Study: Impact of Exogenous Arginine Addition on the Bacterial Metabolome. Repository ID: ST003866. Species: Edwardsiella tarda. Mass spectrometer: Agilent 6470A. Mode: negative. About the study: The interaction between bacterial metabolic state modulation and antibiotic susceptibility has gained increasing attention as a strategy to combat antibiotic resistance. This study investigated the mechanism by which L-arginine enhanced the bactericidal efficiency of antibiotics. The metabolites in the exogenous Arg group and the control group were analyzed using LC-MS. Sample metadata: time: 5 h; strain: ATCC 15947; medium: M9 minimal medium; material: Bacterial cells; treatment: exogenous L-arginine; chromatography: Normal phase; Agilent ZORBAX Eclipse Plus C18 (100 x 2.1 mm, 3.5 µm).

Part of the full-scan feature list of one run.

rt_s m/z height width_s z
63 407.780 3.6e5 24 -
64 233.930 2.9e6 209 1
64 378.778 7.3e5 21 -
65 118.926 1.4e6 9 -
65 350.858 8.8e5 30 -
65 205.935 1.9e6 210 -
65 348.859 1.8e6 36 -
65 209.926 1.7e6 237 -
65 311.852 1.4e6 29 -
65 160.892 8.0e5 233 -
65 163.940 5.8e5 36 -
65 353.855 5.3e5 27 -
65 209.934 4.9e5 150 -
65 235.993 3.3e5 16 -
66 218.853 5.1e5 32 -
66 118.931 4.3e5 8 -
66 116.935 3.4e5 7 -
68 437.813 2.2e6 6 1
68 310.856 1.5e6 6 1
68 234.977 9.3e5 5 -
68 466.816 8.0e5 5 -
68 148.949 7.6e5 5 -
68 468.816 7.1e5 5 1
68 390.874 5.7e5 9 -
68 281.854 5.6e5 7 -
68 230.908 4.9e5 5 -
68 441.809 3.9e5 5 -
68 268.868 3.4e5 8 -
68 550.799 3.2e5 7 -
68 421.841 2.0e6 4 -
68 450.844 1.9e6 4 -
68 193.926 1.9e6 5 -
68 166.923 1.8e6 6 -
68 178.948 1.8e6 5 -
68 434.871 1.8e6 4 -
68 275.906 1.8e6 5 1
68 324.882 1.8e6 5 -
68 204.966 1.6e6 5 -
68 372.901 1.5e6 4 -
68 482.811 1.5e6 6 -
68 388.874 1.4e6 8 -
68 294.886 1.1e6 4 -
68 323.884 1.0e6 4 -
68 118.965 8.9e5 4 -
68 130.982 8.9e5 5 -
68 337.888 8.6e5 6 -
68 333.894 8.4e5 5 -
68 369.861 8.2e5 6 -
68 308.906 8.1e5 4 -
68 226.965 7.9e5 10 -
68 452.844 7.7e5 4 -
68 418.894 7.2e5 3 -
68 405.863 7.0e5 4 -
68 318.891 7.0e5 5 -
68 168.835 6.7e5 6 -
68 489.828 6.4e5 4 -
68 149.936 6.1e5 5 -
68 505.801 5.8e5 9 -
68 478.817 5.8e5 5 -
68 440.814 5.7e5 4 -
68 567.772 5.7e5 4 -
68 330.839 5.7e5 4 -
68 191.945 5.6e5 5 -
68 339.884 5.4e5 5 -
68 391.808 5.4e5 6 -
68 502.859 5.2e5 3 -
68 172.829 4.9e5 5 -
68 551.798 4.7e5 3 -
68 341.866 4.7e5 6 -
68 420.811 4.6e5 5 -
68 361.889 4.6e5 4 -
68 272.959 4.4e5 2 -
68 296.882 4.0e5 4 -
68 180.861 4.0e5 5 -
68 356.924 3.9e5 4 -
68 263.888 3.8e5 5 -
68 178.864 3.7e5 5 -
68 355.854 3.7e5 4 -
68 314.852 3.6e5 5 -
68 363.889 3.6e5 5 -
68 198.922 3.6e5 6 -
68 411.812 3.6e5 3 -
68 436.865 3.5e5 2 -
68 518.831 3.5e5 4 -
68 161.947 3.5e5 4 -
68 134.874 3.4e5 5 -
68 150.946 3.4e5 5 -
68 454.839 3.3e5 3 -
68 289.887 3.3e5 6 -
68 376.844 3.2e5 10 -
68 346.811 3.2e5 4 -
68 326.879 3.2e5 4 -
69 359.871 1.0e6 9 -
69 170.832 9.9e5 5 -
69 319.889 7.4e5 6 -
69 433.871 5.5e5 10 -
69 247.885 4.8e5 6 -
69 200.880 4.7e5 6 -
69 136.871 3.8e5 5 -
69 136.931 3.5e5 5 -
